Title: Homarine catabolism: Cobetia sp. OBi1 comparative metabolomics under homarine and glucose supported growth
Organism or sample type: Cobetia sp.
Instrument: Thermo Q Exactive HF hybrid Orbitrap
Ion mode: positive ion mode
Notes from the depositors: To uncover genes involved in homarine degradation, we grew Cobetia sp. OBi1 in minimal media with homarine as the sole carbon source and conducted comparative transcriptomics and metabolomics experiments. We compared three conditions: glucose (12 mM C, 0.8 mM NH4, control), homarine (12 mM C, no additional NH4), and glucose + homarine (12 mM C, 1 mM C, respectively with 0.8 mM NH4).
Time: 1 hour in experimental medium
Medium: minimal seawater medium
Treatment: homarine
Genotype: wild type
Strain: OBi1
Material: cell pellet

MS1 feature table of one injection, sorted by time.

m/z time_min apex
263.070 10.64 2.8e4
127.050 10.64 2.2e4
638.129 10.64 1.7e4
473.020 10.64 1.5e4
164.971 10.64 1.5e4
158.071 10.64 1.5e4
126.091 10.64 1.2e4
439.131 10.64 1.1e4
168.032 10.64 1.1e4
741.098 10.64 9.2e3
663.122 10.64 8.7e3
114.559 10.64 8.4e3
106.053 10.65 2.6e4
75.094 10.65 1.6e4
104.037 10.65 1.2e4
256.166 10.65 1.2e4
273.254 10.65 9.1e3
340.035 10.67 9.9e3
132.066 10.69 7.9e4
89.080 10.69 5.3e4
270.147 10.69 1.7e4
333.085 10.69 1.7e4
342.177 10.69 1.7e4
120.995 10.69 1.6e4
199.180 10.69 1.5e4
245.095 10.69 1.4e4
60.067 10.69 1.4e4
439.192 10.69 1.2e4
108.069 10.69 1.2e4
167.107 10.69 1.0e4
142.086 10.71 2.8e4
178.071 10.71 1.5e4
103.087 10.72 2.8e4
284.860 10.72 2.4e4
129.139 10.72 1.6e4
101.060 10.72 8.6e3
113.079 10.72 8.6e3
134.100 10.74 7.0e4
168.066 10.74 3.0e4
123.081 10.74 1.9e4
101.024 10.74 1.8e4
389.088 10.74 1.6e4
92.068 10.74 1.5e4
186.076 10.74 1.5e4
91.041 10.74 1.4e4
133.063 10.74 1.3e4
240.142 10.74 1.3e4
244.191 10.74 1.2e4
115.075 10.74 9.4e3
246.043 10.74 9.3e3
69.034 10.75 7.0e4
126.055 10.75 5.2e4
562.178 10.75 4.9e4
61.048 10.75 4.3e4
82.053 10.75 2.5e4
115.039 10.75 2.5e4
213.093 10.75 1.4e4
119.083 10.75 1.1e4
212.212 10.75 1.1e4
286.471 10.75 1.0e4
156.138 10.75 9.3e3
332.083 10.77 6.7e4
81.034 10.77 6.2e4
124.061 10.77 3.1e4
390.087 10.77 2.7e4
396.395 10.77 2.6e4
179.074 10.77 2.1e4
87.045 10.77 1.9e4
561.180 10.77 1.8e4
227.103 10.77 1.6e4
327.140 10.77 1.5e4
104.107 10.77 1.3e4
132.079 10.77 1.1e4
152.071 10.77 9.6e3
216.095 10.77 9.2e3
147.977 10.77 8.7e3
356.155 10.79 3.5e4
363.158 10.79 3.3e4
106.053 10.79 2.5e4
110.032 10.79 2.0e4
343.295 10.79 2.0e4
287.375 10.79 2.0e4
94.071 10.79 1.8e4
195.088 10.79 1.6e4
273.108 10.79 1.3e4
215.102 10.79 1.3e4
120.011 10.79 1.1e4
562.157 10.79 1.1e4
315.301 10.79 1.1e4
188.128 10.79 1.0e4
388.145 10.80 4.6e4
567.134 10.80 3.6e4
222.097 10.80 3.3e4
260.053 10.80 2.6e4
63.064 10.80 2.5e4
257.153 10.80 2.5e4
170.117 10.80 1.9e4
173.129 10.80 1.3e4
198.017 10.80 1.2e4
61.068 10.80 1.1e4
156.102 10.80 8.4e3
122.547 10.80 7.9e3
134.096 10.80 7.3e3
177.055 10.82 7.6e4
666.132 10.82 7.3e4
133.061 10.82 2.4e4
71.050 10.82 2.4e4
822.272 10.82 2.2e4
185.042 10.82 1.7e4
632.170 10.82 1.6e4
158.081 10.82 1.4e4
190.957 10.82 1.3e4
97.084 10.82 1.2e4
140.070 10.82 1.1e4
144.077 10.83 6.2e4
148.073 10.83 4.3e4
365.093 10.83 2.5e4
468.064 10.83 2.4e4
233.113 10.83 2.4e4
160.061 10.83 1.7e4
141.983 10.83 1.5e4
108.069 10.83 1.5e4
111.081 10.83 1.0e4
148.112 10.83 9.3e3
252.144 10.85 7.4e4
82.066 10.85 1.8e4
61.061 10.85 1.7e4
251.991 10.85 1.6e4
126.066 10.85 1.6e4
98.080 10.85 1.5e4
198.124 10.85 1.3e4
140.986 10.85 1.1e4
141.102 10.85 1.0e4
188.055 10.86 3.2e4
385.020 10.86 2.5e4
667.134 10.86 2.0e4
132.965 10.86 1.7e4
360.150 10.86 1.7e4
359.192 10.86 1.5e4
383.400 10.86 1.2e4
107.071 10.86 1.0e4
288.289 10.86 1.0e4
637.126 10.88 6.9e4
561.154 10.88 6.8e4
827.215 10.88 2.8e4
420.332 10.88 1.7e4
473.020 10.88 1.6e4
441.172 10.88 1.5e4
397.973 10.88 1.4e4
256.104 10.89 4.6e4
128.071 10.89 3.6e4
156.065 10.89 3.5e4
575.120 10.89 2.4e4
849.201 10.89 2.2e4
597.104 10.89 1.9e4
225.053 10.89 1.4e4
341.103 10.91 4.3e4
339.140 10.91 4.3e4
312.117 10.91 2.6e4
312.041 10.91 1.9e4
120.091 10.91 1.4e4
103.956 10.92 4.4e4
237.911 10.92 3.2e4
145.979 10.92 2.0e4
294.076 10.92 1.9e4
188.958 10.92 1.9e4
311.124 10.92 1.2e4
502.157 10.94 7.4e4
159.181 10.94 3.5e4
99.056 10.96 7.9e4
136.087 10.96 6.2e4
145.097 10.96 6.1e4
158.970 10.96 5.4e4
89.071 10.96 5.4e4
122.071 10.96 4.8e4
227.009 10.96 4.7e4
100.051 10.96 4.5e4
114.067 10.96 4.4e4
109.076 10.96 4.1e4
69.045 10.96 3.8e4
329.025 10.96 3.5e4
284.197 10.96 3.3e4
91.042 10.96 3.3e4
603.112 10.96 3.1e4
127.087 10.96 3.1e4
84.056 10.96 2.9e4
638.129 10.96 2.8e4
114.111 10.96 2.8e4
111.064 10.96 2.2e4
296.116 10.97 2.0e4
250.051 10.97 1.8e4
67.042 10.97 1.3e4
157.170 10.99 3.4e4
605.415 10.99 1.9e4
120.056 10.99 1.7e4
158.927 11.00 6.3e4
158.889 11.00 4.1e4
94.042 11.00 2.1e4
448.030 11.02 2.2e4
117.103 11.02 2.1e4
